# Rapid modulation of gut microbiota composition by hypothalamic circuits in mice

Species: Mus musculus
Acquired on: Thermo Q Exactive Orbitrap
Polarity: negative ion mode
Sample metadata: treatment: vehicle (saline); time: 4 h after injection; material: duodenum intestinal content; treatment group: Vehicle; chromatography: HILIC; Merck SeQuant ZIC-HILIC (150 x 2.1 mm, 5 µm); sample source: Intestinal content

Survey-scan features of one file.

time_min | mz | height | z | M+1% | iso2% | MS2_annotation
0.18 | 91.0044 | 5.3e7 | - | - | - |
0.40 | 61.9883 | 6.6e6 | - | - | - |
0.46 | 146.9672 | 6.5e6 | - | - | - |
0.51 | 91.0044 | 6.2e7 | - | - | - |
0.73 | 89.0251 | 9.4e5 | - | - | - |
0.84 | 465.3053 | 3.7e7 | 1 | 30 | 3 |
0.84 | 265.1478 | 7.9e6 | - | - | - |
0.84 | 293.1790 | 2.9e6 | - | - | - |
0.89 | 327.2333 | 3.4e6 | - | - | - |
0.89 | 303.2331 | 1.1e6 | - | - | - |
0.95 | 399.2758 | 2.6e6 | - | - | - |
0.95 | 313.2387 | 1.9e6 | - | - | - |
0.95 | 423.2756 | 1.5e6 | - | - | - |
0.95 | 295.2281 | 1.0e6 | - | - | - |
1.00 | 112.9870 | 1.7e7 | 1 | 2 | - |
1.00 | 453.2861 | 8.5e6 | - | - | - | cholic acid, C24H40O5 [M+HCOO]-
1.00 | 128.0367 | 3.4e6 | 1 | 5 | - |
1.00 | 68.9958 | 9.8e5 | - | - | - |
1.06 | 91.0044 | 9.3e7 | 1 | 0 | - |
1.06 | 498.2898 | 3.3e7 | 1 | 28 | 2 |
1.06 | 512.2689 | 2.2e7 | 1 | 28 | - | C26H42NO7S-
1.06 | 149.9956 | 1.2e7 | 1 | 6 | - |
1.06 | 92.0077 | 2.1e6 | - | - | - |
1.06 | 277.1227 | 1.7e6 | 1 | 10 | - |
1.12 | 340.1187 | 1.7e6 | 1 | 13 | 3 |
1.12 | 313.0995 | 1.2e6 | - | - | - |
1.12 | 235.0259 | 1.1e6 | - | - | - |
1.12 | 219.0312 | 1.1e6 | - | - | - |
1.29 | 182.9895 | 1.4e8 | 1 | 3 | - |
1.29 | 228.9945 | 7.9e7 | 1 | 4 | - |
1.29 | 61.9883 | 1.1e7 | - | - | - |
1.29 | 514.2840 | 8.4e6 | 1 | 28 | 3 |
1.29 | 132.9930 | 2.9e6 | - | - | - |
1.29 | 245.9842 | 2.6e6 | - | - | - |
1.29 | 125.9301 | 1.0e6 | - | - | - |
1.29 | 166.9947 | 1.0e6 | - | - | - |
1.34 | 117.0571 | 6.2e7 | - | - | - |
1.34 | 129.0571 | 3.9e7 | - | - | - |
1.34 | 172.0991 | 2.0e7 | - | - | - |
1.34 | 103.0412 | 8.0e6 | 1 | 4 | - |
1.34 | 131.0726 | 7.1e6 | - | - | - |
1.34 | 83.0256 | 4.4e6 | - | - | - |
1.34 | 187.0984 | 1.9e6 | - | - | - |
1.40 | 158.0833 | 1.5e6 | - | - | - |
1.40 | 133.0155 | 1.0e6 | - | - | - |
1.45 | 222.0270 | 4.0e7 | - | - | - |
1.45 | 465.3046 | 2.4e7 | - | - | - |
1.45 | 190.0553 | 1.2e7 | - | - | - |
1.45 | 265.1477 | 7.6e6 | - | - | - |
1.45 | 451.2701 | 5.0e6 | 1 | 26 | - | C25H39O7-
1.45 | 128.0366 | 1.7e6 | - | - | - |
1.45 | 145.0518 | 1.1e6 | - | - | - |
1.51 | 112.9870 | 2.8e8 | 1 | 2 | - |
1.51 | 135.9722 | 6.2e7 | - | - | - |
1.51 | 68.9958 | 1.6e7 | - | - | - |
1.51 | 89.0223 | 6.1e6 | - | - | - |
1.51 | 91.0292 | 5.1e6 | - | - | - |
1.51 | 217.0656 | 5.1e6 | - | - | - |
1.51 | 453.2856 | 3.7e6 | 1 | 27 | - |
1.51 | 137.9680 | 2.9e6 | 1 | 9 | - |
1.51 | 124.9563 | 1.8e6 | - | - | - |
1.51 | 296.9814 | 1.5e6 | - | - | - |
1.51 | 407.2803 | 9.4e5 | - | - | - |
1.56 | 385.2233 | 1.7e7 | - | - | - |
1.56 | 371.2077 | 1.3e7 | - | - | - | C19H31O7-
1.56 | 135.0312 | 7.3e6 | - | - | - |
1.56 | 131.0362 | 5.7e6 | - | - | - |
1.56 | 129.0207 | 3.3e6 | - | - | - |
1.56 | 255.0098 | 2.2e6 | - | - | - |
1.56 | 147.0675 | 2.0e6 | - | - | - |
1.61 | 89.0251 | 5.0e8 | - | - | - |
1.61 | 273.0201 | 1.3e7 | 1 | 5 | 1 |
1.61 | 162.0242 | 4.9e6 | - | - | - |
1.61 | 91.0292 | 3.2e6 | - | - | - |
1.61 | 115.0414 | 2.1e6 | - | - | - |
1.61 | 736.5206 | 1.5e6 | 1 | 42 | - |
1.67 | 321.0441 | 3.3e7 | 1 | 16 | 4 |
1.67 | 337.0389 | 7.4e6 | - | - | - |
1.67 | 219.0151 | 3.4e6 | 1 | 9 | - |
1.67 | 208.9864 | 2.4e6 | - | - | - |
1.67 | 263.0407 | 2.1e6 | 1 | 12 | - |
1.67 | 385.1869 | 2.1e6 | 1 | 16 | - | C19H29O8-
1.67 | 236.0051 | 1.7e6 | - | - | - |
1.67 | 126.9372 | 1.3e6 | - | - | - |
1.67 | 401.2184 | 9.9e5 | - | - | - |
1.72 | 218.1039 | 2.7e7 | 1 | 9 | - |
1.72 | 254.0801 | 5.4e6 | - | - | - |
1.72 | 281.0989 | 3.9e6 | - | - | - |
1.72 | 205.0359 | 3.8e6 | - | - | - |
1.72 | 163.0260 | 3.3e6 | - | - | - |
1.72 | 256.0772 | 1.5e6 | - | - | - |
1.72 | 91.0297 | 1.2e6 | - | - | - |
1.72 | 333.0076 | 9.5e5 | - | - | - |
1.78 | 173.0101 | 6.8e6 | - | - | - | C6H5O6-
1.78 | 115.0050 | 5.7e6 | - | - | - |
1.78 | 295.0671 | 2.6e6 | - | - | - | C10H15O10-
1.78 | 145.0154 | 1.5e6 | - | - | - |
1.78 | 380.1598 | 1.3e6 | - | - | - |
1.78 | 344.1829 | 1.1e6 | - | - | - |
1.83 | 259.1298 | 7.6e6 | - | - | - |
1.83 | 273.0377 | 1.9e6 | - | - | - |
1.83 | 192.0346 | 1.8e6 | 1 | 6 | - |
1.88 | 201.0888 | 8.9e6 | - | - | - |
1.88 | 514.2839 | 5.2e6 | 1 | 27 | 3 |
1.88 | 512.2682 | 4.8e6 | 1 | 29 | - | C26H42NO7S-
1.88 | 61.9883 | 4.5e6 | - | - | - |
1.88 | 338.0422 | 1.2e6 | - | - | - |
1.88 | 267.0274 | 1.1e6 | - | - | - |
1.88 | 462.2860 | 1.1e6 | - | - | - |
1.88 | 389.0914 | 1.0e6 | - | - | - |
1.94 | 117.0207 | 4.0e8 | 1 | 5 | 1 |
1.94 | 111.0214 | 9.1e6 | - | - | - |
1.94 | 90.0285 | 2.6e6 | - | - | - |
1.94 | 482.2942 | 1.9e6 | 1 | 27 | - |
1.94 | 478.2630 | 1.6e6 | - | - | - |
1.94 | 193.0183 | 1.1e6 | - | - | - |
1.94 | 178.8814 | 1.0e6 | - | - | - |
1.94 | 175.0257 | 1.0e6 | - | - | - |
1.99 | 387.2026 | 1.8e6 | 1 | 20 | - |
2.05 | 241.0125 | 1.2e8 | 1 | 8 | 31 |
2.05 | 173.0101 | 7.4e7 | 1 | 7 | 1 |
2.05 | 91.0044 | 7.1e7 | - | - | - |
2.05 | 219.0152 | 4.9e7 | 1 | 7 | 2 |
2.05 | 142.9998 | 3.8e7 | 1 | 6 | 1 |
2.05 | 205.0360 | 3.2e7 | 1 | 7 | - |
2.05 | 251.0409 | 2.6e7 | 1 | 9 | - |
2.05 | 379.0521 | 1.8e7 | - | - | - |
2.05 | 268.0308 | 1.8e7 | 1 | 8 | 1 |
2.05 | 347.0258 | 1.2e7 | - | - | - |
2.05 | 112.9893 | 7.5e6 | - | - | - |
2.05 | 208.9864 | 7.4e6 | 1 | 7 | 34 |
2.05 | 264.0181 | 7.1e6 | - | - | - |
2.05 | 99.0097 | 6.9e6 | 1 | 4 | - |
2.05 | 129.0207 | 6.8e6 | 1 | 6 | - |
2.05 | 323.0620 | 6.1e6 | 1 | 13 | - |
2.05 | 145.0154 | 6.0e6 | 1 | 5 | - |
2.05 | 111.0101 | 3.0e6 | - | - | - |
2.05 | 236.0052 | 2.7e6 | - | - | - |
2.05 | 319.0284 | 2.6e6 | 1 | 13 | - |
2.05 | 75.0089 | 2.0e6 | - | - | - |
2.05 | 281.0513 | 1.9e6 | - | - | - |
2.05 | 235.0649 | 1.6e6 | - | - | - |
2.05 | 249.0252 | 1.5e6 | - | - | - |
2.05 | 85.0300 | 1.5e6 | - | - | - |
2.10 | 295.0672 | 2.5e7 | 1 | 12 | - |
2.10 | 263.0407 | 1.4e7 | 1 | 9 | - | C9H11O9-
2.10 | 90.0284 | 1.7e6 | - | - | - |
2.10 | 332.9787 | 1.6e6 | 1 | 7 | 64 |
2.10 | 116.0367 | 1.2e6 | - | - | - |
2.15 | 161.0467 | 5.7e6 | - | - | - | C6H9O5-
2.15 | 865.5055 | 1.3e6 | 1 | 53 | 21 |
2.15 | 532.2440 | 1.2e6 | 1 | 23 | - |
2.32 | 71.0139 | 2.3e6 | 1 | 11 | - |
2.37 | 160.0626 | 1.5e7 | 1 | 6 | - |
2.37 | 179.0393 | 8.6e6 | - | - | - |
2.37 | 817.5044 | 2.9e6 | 1 | 50 | - |
2.37 | 232.0651 | 1.8e6 | 1 | 9 | - |
2.37 | 276.0723 | 1.3e6 | - | - | - |
2.37 | 819.5179 | 1.2e6 | 1 | 49 | 28 |
2.37 | 86.0001 | 1.1e6 | - | - | - |
2.43 | 115.0050 | 1.2e8 | 1 | 4 | 1 |
2.43 | 91.0044 | 6.9e7 | - | - | - |
2.43 | 231.0149 | 4.4e7 | 1 | 9 | 2 |
2.43 | 161.0102 | 4.5e6 | 1 | 5 | 1 |
2.43 | 196.9768 | 4.2e6 | - | - | - |
2.43 | 387.2024 | 1.9e6 | 1 | 16 | - |
2.43 | 429.2132 | 1.5e6 | 1 | 21 | - |
2.54 | 343.1627 | 4.9e6 | 1 | 14 | - |
2.54 | 406.1583 | 2.6e6 | - | - | - |
2.54 | 415.1975 | 2.2e6 | 1 | 23 | - |
2.54 | 379.1392 | 2.0e6 | - | - | - |
2.60 | 510.2526 | 6.0e6 | 1 | 29 | - |
2.60 | 154.9998 | 5.7e6 | 1 | 6 | - |
2.60 | 87.0093 | 4.9e6 | 1 | 2 | - |
2.60 | 237.0805 | 3.6e6 | 1 | 9 | 5 |
2.60 | 80.9753 | 3.0e6 | - | - | - |
2.60 | 392.1387 | 2.5e6 | 1 | 17 | 4 |
2.60 | 769.5052 | 1.8e6 | 1 | 46 | - |
2.60 | 165.0237 | 1.7e6 | 1 | 6 | 5 |
2.60 | 133.0155 | 1.2e6 | - | - | - |
2.60 | 771.5203 | 1.2e6 | 1 | 49 | 28 |
2.60 | 82.9724 | 1.2e6 | - | - | - |
2.60 | 393.0651 | 1.1e6 | 1 | 22 | - |
2.65 | 496.2740 | 4.6e7 | 1 | 29 | 2 |
2.65 | 273.0073 | 9.1e6 | 1 | 10 | 4 |
2.65 | 515.2680 | 5.4e6 | 1 | 28 | - |
2.65 | 126.9372 | 4.1e6 | 1 | 2 | 63 |
2.65 | 187.0732 | 3.8e6 | 1 | 8 | - |
2.65 | 494.2578 | 3.5e6 | 1 | 29 | - |
2.65 | 364.1801 | 2.6e6 | 1 | 17 | - |
2.65 | 223.0650 | 1.7e6 | - | - | - |
2.65 | 226.9969 | 1.5e6 | 1 | 7 | - |
2.65 | 513.2522 | 1.2e6 | - | - | - |
2.65 | 168.0676 | 1.2e6 | - | - | - |
2.65 | 223.0498 | 9.7e5 | - | - | - |
2.76 | 464.3017 | 1.7e6 | 1 | 30 | 5 |
2.81 | 91.0044 | 7.2e7 | - | - | - |
2.81 | 128.0366 | 2.4e7 | 1 | 6 | - |
2.81 | 89.0251 | 2.3e7 | 1 | 3 | - |
2.81 | 182.0467 | 1.8e6 | 1 | 8 | - |
2.81 | 134.0505 | 1.2e6 | - | - | - |
2.87 | 160.0449 | 6.6e7 | 1 | 6 | 5 |
2.87 | 206.0499 | 2.7e6 | 1 | 7 | 4 |
2.87 | 344.0399 | 1.8e6 | 1 | 11 | 4 |
2.87 | 175.0257 | 1.8e6 | - | - | - |
2.87 | 215.1041 | 1.3e6 | - | - | - |
2.87 | 321.0949 | 1.2e6 | - | - | - |
2.92 | 164.0520 | 5.7e6 | 1 | 3 | 4 |
2.92 | 481.2077 | 3.8e6 | 1 | 24 | 5 |
2.92 | 119.0362 | 2.0e6 | - | - | - |
2.98 | 165.0237 | 1.6e6 | - | - | - |
2.98 | 159.0310 | 9.3e5 | - | - | - |
3.03 | 110.9771 | 4.3e7 | 1 | 1 | 5 |
3.03 | 206.0464 | 1.4e6 | - | - | - |
3.03 | 343.0819 | 9.8e5 | - | - | - |
3.09 | 126.9064 | 1.2e7 | - | - | - |
3.25 | 196.9768 | 1.2e6 | - | - | - |
3.30 | 512.2692 | 1.6e8 | 1 | 31 | 2 | C26H42NO7S-
3.30 | 498.2898 | 1.1e8 | 1 | 29 | 3 |
3.30 | 61.9882 | 1.7e7 | - | - | - |
3.30 | 510.2527 | 1.1e7 | 1 | 27 | - |
3.30 | 115.0050 | 2.2e6 | - | - | - |
3.30 | 333.0076 | 1.8e6 | - | - | - |
3.30 | 545.2778 | 9.8e5 | - | - | - |
3.35 | 496.2741 | 4.9e7 | 1 | 29 | - |
3.35 | 210.0084 | 1.1e7 | 1 | 6 | 4 |
3.35 | 154.9998 | 1.1e7 | 1 | 6 | - |
3.35 | 189.0413 | 9.6e6 | 1 | 6 | - |
3.35 | 119.0363 | 5.6e6 | 1 | 5 | - |
3.35 | 117.0207 | 5.1e6 | - | - | - |
3.35 | 80.9753 | 4.7e6 | - | - | - |
3.35 | 498.2540 | 3.6e6 | 1 | 27 | - |
3.35 | 245.9843 | 3.2e6 | - | - | - |
3.35 | 365.0704 | 3.0e6 | 1 | 16 | - |
3.35 | 126.9372 | 2.9e6 | 1 | 3 | 73 |
3.35 | 128.0366 | 2.5e6 | - | - | - |
3.35 | 214.0186 | 2.1e6 | - | - | - |
3.35 | 82.9724 | 1.7e6 | - | - | - |
3.35 | 275.0229 | 1.5e6 | - | - | - |
3.35 | 494.2581 | 1.3e6 | 1 | 27 | - |
3.35 | 528.2626 | 1.2e6 | - | - | - |
3.35 | 218.9658 | 1.2e6 | - | - | - |
3.35 | 242.0132 | 1.1e6 | - | - | - |
3.35 | 133.0155 | 9.8e5 | - | - | - |
3.35 | 381.1014 | 9.3e5 | 1 | 19 | - |
3.35 | 515.2869 | 9.3e5 | - | - | - |
3.41 | 135.9722 | 2.9e6 | - | - | - |
3.41 | 226.9969 | 1.8e6 | 1 | 8 | - |
3.46 | 188.0574 | 3.2e7 | 1 | 8 | 1 |
3.46 | 185.0231 | 4.5e6 | 1 | 4 | 32 |
3.52 | 146.0471 | 1.0e7 | 1 | 5 | - |
3.52 | 61.9883 | 7.3e6 | - | - | - |
3.57 | 149.0466 | 1.8e6 | - | - | - |
3.57 | 209.0422 | 1.0e6 | 1 | 8 | - |
3.63 | 212.0418 | 1.7e6 | 1 | 7 | - |
3.63 | 132.8691 | 1.4e6 | - | - | - |
3.68 | 91.0044 | 7.5e7 | 1 | 0 | - |
3.68 | 146.0294 | 1.9e7 | 1 | 12 | 4 |
3.68 | 61.9883 | 9.8e6 | - | - | - |
3.74 | 150.0363 | 1.8e6 | - | - | - |
3.79 | 134.8663 | 9.5e5 | - | - | - |
3.84 | 132.8691 | 1.6e6 | - | - | - |
3.90 | 499.2927 | 1.6e7 | 1 | 11 | 4 |
3.95 | 91.0044 | 7.4e7 | - | - | - |
4.01 | 132.8691 | 1.3e6 | - | - | - |
4.17 | 512.2690 | 3.0e7 | 1 | 30 | 2 | C26H42NO7S-
4.17 | 496.2735 | 2.3e6 | - | - | - |
4.17 | 128.0366 | 1.7e6 | - | - | - |
4.28 | 89.0251 | 1.0e7 | - | - | - |
4.28 | 515.2675 | 1.3e6 | 1 | 26 | - |
4.33 | 103.0048 | 2.9e6 | 1 | 3 | - |
4.33 | 86.0001 | 1.3e6 | - | - | - |
4.33 | 134.0485 | 1.2e6 | - | - | - |
4.39 | 91.0044 | 7.5e7 | - | - | - |
4.39 | 312.0951 | 1.0e7 | 1 | 12 | - |
4.39 | 61.9883 | 5.0e6 | - | - | - |
4.39 | 75.0090 | 1.6e6 | - | - | - |
4.39 | 302.0662 | 1.3e6 | 1 | 11 | 29 |
4.39 | 217.0835 | 1.3e6 | - | - | - |
4.44 | 105.0205 | 1.6e7 | 1 | 3 | 1 |
4.44 | 89.0251 | 1.0e7 | - | - | - |
4.44 | 254.9817 | 4.6e6 | 1 | 4 | 4 | C6H7O9S-
4.44 | 68.9958 | 1.1e6 | - | - | - |
4.49 | 174.0417 | 5.8e6 | 1 | 8 | 1 |
4.49 | 279.9954 | 1.6e6 | 1 | 7 | 7 |
4.49 | 745.5038 | 1.1e6 | 1 | 49 | - |
4.55 | 135.0326 | 1.5e8 | 1 | 6 | - |
4.55 | 181.0377 | 4.3e6 | 1 | 8 | - |
4.55 | 747.5192 | 2.7e6 | 1 | 46 | 11 | PG 34:1, C40H77O10P [M-H]-
4.55 | 136.0295 | 2.1e6 | 1 | 5 | - |
4.55 | 271.0695 | 1.1e6 | - | - | - |
4.60 | 171.0090 | 1.4e6 | 1 | 6 | 33 |
4.60 | 135.0273 | 9.5e5 | - | - | - |
4.65 | 91.0044 | 7.6e7 | 1 | 0 | - |
4.65 | 255.0722 | 1.1e6 | 1 | 9 | - |
4.71 | 149.0466 | 2.3e6 | - | - | - |
4.71 | 212.0418 | 1.4e6 | 1 | 7 | - |
4.82 | 105.0205 | 1.4e7 | - | - | - |
4.82 | 187.0732 | 3.1e6 | 1 | 7 | - |
4.82 | 86.0001 | 1.3e6 | - | - | - |
4.82 | 132.8691 | 1.2e6 | - | - | - |
4.87 | 173.0101 | 1.5e7 | 1 | 6 | 1 |
4.87 | 185.0231 | 7.4e6 | 1 | 6 | 30 |
4.87 | 61.9883 | 5.5e6 | - | - | - |
4.87 | 226.9970 | 4.7e6 | 1 | 6 | - |
4.87 | 154.9998 | 2.5e6 | 1 | 7 | - |
4.87 | 254.0154 | 1.2e6 | 1 | 6 | - |
4.93 | 404.1926 | 1.0e6 | 1 | 20 | - |
4.98 | 195.0518 | 4.9e6 | 1 | 6 | 2 |
5.03 | 91.0044 | 8.1e7 | 1 | 2 | - |
5.03 | 279.0390 | 1.4e7 | 1 | 10 | 31 |
5.03 | 306.0580 | 7.7e6 | 1 | 9 | 2 | C9H12N3O9-
5.03 | 117.0207 | 2.7e6 | - | - | - |
5.09 | 289.0678 | 2.6e7 | 1 | 11 | 2 |
5.09 | 243.0624 | 1.7e7 | 1 | 9 | 1 |
5.09 | 395.0961 | 4.9e6 | 1 | 15 | - |
5.09 | 349.0892 | 2.7e6 | 1 | 14 | - |
5.09 | 758.3579 | 2.5e6 | 1 | 38 | 13 |
5.09 | 214.0224 | 1.1e6 | - | - | - |
5.14 | 151.0274 | 1.1e8 | 1 | 6 | - |
5.14 | 377.0842 | 3.1e6 | 1 | 13 | - |
5.14 | 303.0597 | 2.8e6 | 1 | 9 | - |
5.14 | 61.9883 | 2.6e6 | - | - | - |
5.14 | 152.0244 | 1.4e6 | - | - | - |
5.14 | 257.0528 | 9.7e5 | 1 | 9 | - |
5.20 | 666.3188 | 3.1e6 | 1 | 37 | 9 |
5.20 | 105.0206 | 2.7e6 | - | - | - |
5.26 | 133.0156 | 8.3e7 | 1 | 4 | 1 |
5.26 | 115.0050 | 2.2e6 | 1 | 5 | - |
5.31 | 129.0207 | 1.5e6 | 1 | 5 | - |
5.42 | 61.9883 | 1.1e6 | - | - | - |
5.47 | 145.0155 | 4.8e6 | 1 | 5 | - |
5.53 | 128.0367 | 1.5e6 | - | - | - |
5.80 | 514.2850 | 1.3e8 | 1 | 30 | 3 | Taurocholic acid, C26H45NO7S [M-H]-
5.90 | 500.2683 | 1.5e6 | 1 | 26 | - |
6.01 | 512.2695 | 8.6e7 | 1 | 30 | - | C26H42NO7S-
6.01 | 312.9991 | 1.7e6 | 1 | 8 | 12 |
6.07 | 487.2366 | 2.9e6 | 1 | 25 | - |
6.07 | 510.2524 | 1.1e6 | 1 | 25 | - |
6.12 | 133.0155 | 6.4e7 | 1 | 4 | 1 |
6.12 | 105.0205 | 2.8e6 | - | - | - |
6.12 | 61.9883 | 2.2e6 | - | - | - |
6.18 | 89.0251 | 7.2e6 | - | - | - |
6.18 | 203.0681 | 4.3e6 | 1 | 8 | - |
6.18 | 117.0207 | 3.2e6 | 1 | 4 | - |
6.18 | 115.0050 | 3.1e6 | 1 | 4 | - |
6.18 | 146.0293 | 2.2e6 | 1 | 2 | 5 |
6.18 | 173.0100 | 2.0e6 | 1 | 6 | - |
6.18 | 128.0366 | 2.0e6 | - | - | - |
6.18 | 226.9968 | 1.0e6 | - | - | - |
6.18 | 154.9997 | 9.3e5 | 1 | 7 | - |
6.23 | 247.0936 | 1.3e6 | 1 | 9 | - | C9H15N2O6-
6.23 | 555.2738 | 9.4e5 | 1 | 36 | - |
6.29 | 209.0673 | 6.3e6 | 1 | 8 | 1 |
6.40 | 514.2850 | 1.1e8 | 1 | 31 | 4 |
6.45 | 91.0044 | 9.2e7 | 1 | 0 | - |
6.51 | 89.0251 | 6.2e6 | - | - | - |
6.51 | 128.0366 | 1.7e6 | - | - | - |
6.51 | 117.0207 | 1.4e6 | - | - | - |
6.62 | 766.5422 | 2.0e6 | 1 | 49 | 13 |
6.79 | 742.5398 | 1.8e6 | 1 | 37 | 12 |
6.90 | 514.2850 | 2.8e8 | 1 | 30 | 4 |
6.90 | 128.5745 | 1.1e6 | - | - | - |
6.95 | 91.0044 | 1.1e8 | - | - | - |
6.95 | 512.2683 | 3.1e6 | 1 | 26 | - | C26H42NO7S-
7.06 | 128.0366 | 2.1e6 | - | - | - |
7.06 | 528.2626 | 9.5e5 | 1 | 30 | - |
7.11 | 237.0255 | 3.6e6 | 1 | 8 | 2 |
7.11 | 99.0096 | 2.2e6 | 1 | 4 | - |
7.11 | 129.0206 | 1.8e6 | 1 | 6 | - |
7.11 | 219.0151 | 1.5e6 | 1 | 9 | 3 |
7.11 | 111.0100 | 1.1e6 | 1 | 7 | - |
7.11 | 410.1570 | 9.3e5 | - | - | - |
7.17 | 91.0044 | 1.3e8 | - | - | - |
7.17 | 133.0155 | 1.7e7 | - | - | - |
7.17 | 89.0251 | 9.6e6 | - | - | - |
7.17 | 166.0189 | 4.7e6 | - | - | - |
7.17 | 221.0307 | 3.9e6 | - | - | - |
7.17 | 61.9883 | 2.2e6 | - | - | - |
7.17 | 413.0574 | 1.2e6 | - | - | - |
7.17 | 149.0465 | 9.5e5 | - | - | - |
7.22 | 270.9457 | 1.4e7 | 1 | 6 | 96 |
7.28 | 80.9172 | 3.1e6 | - | - | - |
7.33 | 61.9883 | 2.8e6 | - | - | - |
7.33 | 197.0673 | 2.5e6 | - | - | - |
7.33 | 151.0622 | 2.2e6 | - | - | - |
7.38 | 267.0735 | 1.3e8 | 1 | 10 | - |
7.38 | 313.0789 | 5.0e6 | - | - | - | C11H13N4O7-
7.38 | 495.1187 | 2.1e6 | 1 | 19 | - |
7.38 | 268.0704 | 1.5e6 | - | - | - |
7.38 | 135.0323 | 1.4e6 | 1 | 6 | - |
7.38 | 330.0693 | 1.4e6 | - | - | - |
7.38 | 191.0205 | 1.3e6 | 1 | 9 | - |
7.38 | 303.0501 | 9.4e5 | - | - | - |
7.44 | 133.0155 | 3.1e7 | 1 | 5 | 1 |
7.44 | 348.0873 | 5.8e6 | 1 | 12 | 5 |
7.44 | 786.5320 | 9.3e5 | 1 | 47 | 13 |
7.49 | 175.0258 | 1.4e7 | - | - | - | C6H7O6-
7.49 | 173.0101 | 3.6e6 | 1 | 7 | - |
7.49 | 553.1011 | 3.4e6 | 1 | 28 | - |
